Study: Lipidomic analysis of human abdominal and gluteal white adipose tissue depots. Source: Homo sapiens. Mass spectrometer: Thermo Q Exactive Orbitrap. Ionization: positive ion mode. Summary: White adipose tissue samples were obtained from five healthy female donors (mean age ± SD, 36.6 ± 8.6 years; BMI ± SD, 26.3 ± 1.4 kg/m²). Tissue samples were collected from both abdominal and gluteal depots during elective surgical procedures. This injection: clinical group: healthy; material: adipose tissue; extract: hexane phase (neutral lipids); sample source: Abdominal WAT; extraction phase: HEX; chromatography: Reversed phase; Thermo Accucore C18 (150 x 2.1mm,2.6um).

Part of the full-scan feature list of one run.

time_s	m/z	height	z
1002	869.6635	8.6e5	1
1002	362.9266	8.1e5	-
1002	833.6064	5.9e5	1
1002	916.7423	3.7e5	-
1002	921.6961	1.7e5	-
1005	876.7649	4.4e5	1
1005	881.7201	4.1e5	-
1005	608.6348	3.4e5	-
1005	909.7494	2.0e5	-
1005	624.8482	1.9e5	-
1005	907.7359	1.8e5	1
1005	546.8317	1.1e5	-
1007	430.9144	8.5e5	-
1007	745.5749	4.7e5	1
1007	352.8979	4.4e5	-
1007	565.6033	2.8e5	-
1007	634.8771	2.1e5	-
1007	256.9623	1.5e5	-
1007	739.6280	1.3e5	-
1007	824.7330	1.3e5	-
1007	394.3019	1.1e5	-
1010	703.5853	1.6e6	1
1010	781.6324	1.6e6	1
1010	447.9046	3.6e5	-
1010	797.6066	3.1e5	1
1010	719.5593	2.8e5	-
1010	268.2121	1.1e5	-
1010	461.3278	1.1e5	-
1010	342.8689	1.0e5	-
1013	536.4384	1.6e6	1
1013	650.6453	1.2e6	1
1013	327.0783	8.2e5	-
1013	672.6273	7.6e5	1
1013	771.5908	4.6e5	1
1013	566.8895	3.2e5	-
1013	410.8567	1.7e5	-
1013	259.1328	1.6e5	-
1015	1055.2986	1.3e6	1
1015	1054.2979	1.2e6	-
1015	313.1437	8.2e5	-
